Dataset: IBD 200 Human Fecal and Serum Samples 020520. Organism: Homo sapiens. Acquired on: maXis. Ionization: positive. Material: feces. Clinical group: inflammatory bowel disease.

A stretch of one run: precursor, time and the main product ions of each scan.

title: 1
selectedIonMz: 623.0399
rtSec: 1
mass_to_charge: [623.033, 559.018, 558.017, 541.009, 540.007, 477.989, 475.996, 457.986, 455.988, 415.972, 413.978, 393.971, 351.960, 331.954]
rel_int: [100, 4, 27, 9, 89, 31, 18, 4, 15, 10, 10, 18, 6, 8]

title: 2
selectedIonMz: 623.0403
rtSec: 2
mass_to_charge: [623.031, 558.016, 541.009, 540.006, 478.991, 477.990, 475.994, 457.983, 455.989, 415.973, 413.977, 393.971, 353.956, 351.961, 331.954]
rel_int: [100, 23, 9, 81, 4, 29, 17, 5, 15, 12, 8, 15, 5, 6, 8]

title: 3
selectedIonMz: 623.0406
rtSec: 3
mass_to_charge: [623.032, 558.019, 541.013, 540.006, 478.989, 477.990, 475.992, 457.984, 455.988, 415.975, 413.978, 393.973, 353.954, 351.959, 331.956, 289.945]
rel_int: [100, 32, 10, 91, 4, 31, 18, 6, 14, 10, 12, 16, 4, 5, 7, 4]

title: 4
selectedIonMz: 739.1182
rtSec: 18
mass_to_charge: [623.031, 622.028, 119.089, 118.087, 116.070, 101.060, 100.076]
rel_int: [10, 58, 7, 100, 6, 26, 9]

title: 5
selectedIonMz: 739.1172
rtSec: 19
mass_to_charge: [623.033, 622.029, 119.091, 118.087, 101.060, 100.076]
rel_int: [14, 71, 4, 100, 29, 10]

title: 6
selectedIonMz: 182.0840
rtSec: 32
mass_to_charge: [136.076, 123.044, 120.055, 119.049, 118.065, 117.057, 109.065, 107.049, 105.045, 95.049, 92.058, 91.055, 77.039, 65.039]
rel_int: [7, 7, 2, 18, 4, 3, 2, 25, 9, 28, 6, 100, 20, 8]

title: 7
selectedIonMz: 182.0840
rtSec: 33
mass_to_charge: [136.076, 123.045, 120.055, 119.050, 118.065, 117.058, 107.050, 105.045, 103.056, 95.049, 94.042, 92.058, 91.055, 77.039, 65.039]
rel_int: [8, 8, 2, 14, 4, 4, 29, 10, 3, 30, 3, 7, 100, 22, 8]

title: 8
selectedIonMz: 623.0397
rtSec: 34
mass_to_charge: [623.031, 558.017, 541.009, 540.006, 478.990, 477.990, 475.993, 457.985, 455.988, 415.973, 413.976, 393.970, 353.954, 351.962, 331.951]
rel_int: [100, 30, 8, 94, 5, 35, 18, 5, 18, 13, 11, 20, 5, 7, 9]

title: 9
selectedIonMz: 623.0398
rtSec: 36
mass_to_charge: [623.032, 558.016, 541.011, 540.006, 477.989, 475.994, 457.986, 455.988, 415.975, 413.976, 393.971, 351.960, 331.953]
rel_int: [100, 28, 10, 82, 32, 17, 5, 14, 11, 10, 13, 5, 6]

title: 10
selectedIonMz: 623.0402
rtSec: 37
mass_to_charge: [623.032, 558.018, 541.010, 540.006, 478.989, 477.989, 475.996, 457.984, 455.989, 415.974, 413.978, 393.970, 353.958, 351.961, 331.956, 289.944, 125.992]
rel_int: [100, 31, 11, 93, 4, 26, 16, 4, 14, 10, 10, 16, 5, 5, 6, 4, 5]

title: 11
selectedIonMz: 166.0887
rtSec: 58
mass_to_charge: [121.084, 120.081, 119.073, 118.066, 105.045, 104.058, 103.054, 102.047, 95.050, 93.070, 91.055, 79.055, 78.043, 77.039]
rel_int: [2, 39, 3, 4, 20, 6, 100, 4, 13, 6, 23, 8, 2, 40]

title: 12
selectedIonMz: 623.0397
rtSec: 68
mass_to_charge: [558.017, 541.011, 540.006, 477.989, 475.993, 457.984, 455.988, 415.974, 413.976, 393.971, 351.960, 331.955, 289.941, 269.937]
rel_int: [39, 15, 100, 34, 22, 7, 17, 13, 14, 15, 6, 10, 6, 5]

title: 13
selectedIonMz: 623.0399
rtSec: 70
mass_to_charge: [623.032, 558.017, 541.007, 540.007, 477.989, 475.994, 457.984, 455.986, 415.975, 413.979, 393.972, 353.954, 351.959, 331.953, 290.928]
rel_int: [100, 25, 12, 91, 31, 17, 4, 15, 8, 11, 16, 4, 5, 8, 4]

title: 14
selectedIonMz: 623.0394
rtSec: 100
mass_to_charge: [623.032, 558.017, 541.008, 540.006, 477.990, 475.994, 457.984, 455.988, 415.974, 413.978, 393.972, 351.960, 331.954, 289.945]
rel_int: [100, 32, 10, 85, 29, 17, 6, 13, 11, 11, 14, 4, 5, 5]

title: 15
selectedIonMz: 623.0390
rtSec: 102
mass_to_charge: [623.032, 558.018, 541.010, 540.006, 478.987, 477.990, 475.993, 455.988, 415.973, 413.977, 393.972, 353.956, 351.960, 331.954, 289.944, 125.991]
rel_int: [100, 27, 9, 86, 4, 32, 19, 13, 11, 12, 13, 4, 5, 8, 5, 4]

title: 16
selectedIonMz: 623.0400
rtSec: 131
mass_to_charge: [623.032, 558.018, 541.011, 540.006, 478.987, 477.990, 475.993, 457.981, 455.987, 415.972, 413.981, 393.971, 331.954, 289.943, 269.938]
rel_int: [100, 34, 9, 95, 4, 34, 18, 5, 15, 12, 7, 20, 7, 6, 4]

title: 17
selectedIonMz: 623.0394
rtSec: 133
mass_to_charge: [623.031, 558.017, 541.009, 540.006, 478.985, 477.991, 475.995, 457.984, 455.987, 415.974, 413.978, 393.970, 353.954, 351.960, 331.954, 289.944]
rel_int: [100, 29, 7, 92, 6, 35, 20, 5, 17, 11, 11, 17, 4, 5, 8, 5]

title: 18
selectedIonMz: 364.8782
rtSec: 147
mass_to_charge: [315.201, 315.170, 297.196, 270.161, 256.129, 252.133, 244.167, 227.137, 227.104, 226.155, 209.130, 200.138, 199.109, 195.114, 186.123, 181.097, 180.115, 171.115, 169.097, 147.113, 141.103, 139.087, 131.084, 130.105, 130.086, 129.102, 84.081, 70.066]
rel_int: [12, 9, 7, 5, 5, 8, 67, 5, 50, 13, 5, 12, 62, 7, 21, 9, 6, 6, 22, 26, 27, 6, 7, 8, 8, 75, 50, 100]

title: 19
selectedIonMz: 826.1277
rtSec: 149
mass_to_charge: [703.525, 623.034, 622.028, 621.967, 463.133, 209.078, 205.097, 204.084, 189.075, 188.070]
rel_int: [3, 22, 100, 3, 3, 3, 19, 3, 5, 30]

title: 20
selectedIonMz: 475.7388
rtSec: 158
mass_to_charge: [473.245, 472.245, 454.221, 401.213, 364.161, 339.684, 331.172, 312.167, 274.109, 258.152, 255.097, 254.130, 253.130, 240.134, 236.123, 235.119, 228.103, 227.101, 195.113, 185.127, 157.077, 156.076, 129.102, 126.057, 116.071, 110.070, 84.081, 70.065]
rel_int: [8, 13, 8, 6, 17, 8, 5, 5, 6, 5, 11, 19, 100, 17, 8, 36, 7, 12, 5, 6, 6, 56, 52, 6, 11, 14, 9, 9]

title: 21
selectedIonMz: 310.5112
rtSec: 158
mass_to_charge: [291.108, 275.108, 226.155, 226.116, 213.125, 212.105, 166.091, 165.095, 129.102, 121.084, 120.081, 115.089, 112.074, 104.059, 103.055, 102.056, 93.071, 84.082, 70.065]
rel_int: [4, 4, 29, 4, 13, 4, 5, 4, 46, 9, 100, 5, 5, 5, 11, 5, 9, 8, 23]

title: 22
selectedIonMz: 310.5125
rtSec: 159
mass_to_charge: [251.128, 244.128, 226.156, 184.112, 167.114, 130.105, 129.102, 121.085, 120.081, 115.086, 105.043, 104.059, 103.054, 91.055, 84.081, 74.060, 70.065]
rel_int: [4, 5, 24, 4, 4, 9, 71, 8, 100, 10, 4, 6, 24, 10, 34, 7, 19]

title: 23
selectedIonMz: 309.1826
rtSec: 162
mass_to_charge: [258.148, 246.185, 246.085, 244.134, 240.134, 226.158, 226.119, 223.103, 222.123, 215.138, 208.108, 197.129, 195.110, 170.118, 169.135, 130.106, 130.066, 129.103, 129.067, 120.081, 111.090, 102.055, 86.096, 85.049, 84.081, 84.045, 72.082, 70.067]
rel_int: [5, 9, 4, 4, 30, 6, 5, 5, 7, 4, 4, 30, 5, 8, 5, 4, 4, 100, 8, 27, 4, 19, 28, 4, 49, 21, 7, 6]

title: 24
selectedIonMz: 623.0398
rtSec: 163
mass_to_charge: [623.031, 558.016, 541.009, 540.006, 478.987, 477.989, 475.993, 457.983, 455.989, 415.974, 413.978, 393.973, 351.958, 331.953, 289.943]
rel_int: [100, 27, 11, 88, 5, 28, 17, 5, 12, 13, 10, 15, 5, 7, 5]

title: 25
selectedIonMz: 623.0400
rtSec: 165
mass_to_charge: [623.032, 558.016, 541.008, 540.006, 477.989, 475.996, 457.982, 455.988, 415.972, 413.976, 393.970, 353.957, 351.960, 331.955, 289.943, 269.938]
rel_int: [100, 31, 9, 84, 30, 16, 5, 17, 11, 10, 18, 5, 7, 7, 6, 5]

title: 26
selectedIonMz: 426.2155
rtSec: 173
mass_to_charge: [346.122, 343.237, 328.114, 265.119, 245.169, 245.076, 244.167, 237.125, 235.145, 229.152, 226.153, 218.083, 217.081, 199.072, 181.061, 172.057, 157.061, 147.113, 140.070, 136.075, 130.103, 130.086, 130.048, 129.103, 102.056, 88.040, 84.046, 70.066]
rel_int: [11, 12, 6, 21, 13, 12, 100, 21, 9, 6, 11, 5, 48, 16, 19, 6, 7, 29, 6, 18, 6, 10, 6, 15, 5, 7, 6, 12]

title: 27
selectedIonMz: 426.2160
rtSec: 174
mass_to_charge: [343.235, 328.113, 265.121, 245.170, 245.076, 244.165, 238.132, 237.123, 235.143, 226.157, 217.085, 201.122, 199.070, 182.064, 181.060, 166.084, 147.112, 137.077, 136.075, 130.086, 129.103, 102.055, 101.109, 86.097, 85.085, 84.081, 84.046, 70.066]
rel_int: [6, 6, 14, 15, 16, 100, 5, 16, 5, 11, 41, 9, 7, 4, 9, 6, 6, 5, 24, 11, 10, 6, 6, 5, 6, 9, 4, 14]

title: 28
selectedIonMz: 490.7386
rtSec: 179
mass_to_charge: [489.196, 473.281, 472.276, 375.215, 374.211, 373.209, 347.126, 346.124, 328.111, 276.157, 265.118, 245.077, 238.124, 237.124, 227.158, 226.155, 218.089, 217.083, 199.070, 182.062, 181.061, 148.061, 136.076, 129.103, 102.056, 88.039, 84.082, 84.045]
rel_int: [7, 7, 35, 4, 22, 100, 4, 21, 10, 18, 10, 47, 4, 18, 7, 53, 9, 69, 13, 4, 14, 5, 13, 35, 7, 8, 4, 4]

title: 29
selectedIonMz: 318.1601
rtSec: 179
mass_to_charge: [311.103, 286.159, 276.170, 259.148, 244.165, 231.114, 227.140, 217.082, 201.114, 185.057, 181.062, 173.130, 157.060, 154.051, 139.050, 136.041, 130.106, 130.065, 129.103, 125.034, 120.081, 116.071, 102.055, 101.108, 88.039, 84.081, 84.044, 70.067]
rel_int: [6, 5, 15, 6, 16, 5, 6, 21, 11, 5, 15, 10, 6, 8, 9, 7, 5, 7, 100, 5, 31, 21, 14, 7, 15, 32, 15, 6]

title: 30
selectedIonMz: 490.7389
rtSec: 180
mass_to_charge: [481.682, 473.277, 472.275, 374.213, 373.209, 354.129, 346.126, 328.116, 276.158, 265.120, 245.078, 243.137, 237.122, 229.117, 227.160, 226.155, 218.089, 217.083, 199.072, 181.061, 172.065, 148.060, 136.076, 130.049, 129.102, 102.054, 88.040, 70.067]
rel_int: [5, 8, 14, 23, 100, 6, 5, 12, 26, 12, 45, 7, 20, 8, 10, 37, 5, 66, 13, 16, 5, 6, 8, 5, 25, 7, 8, 5]
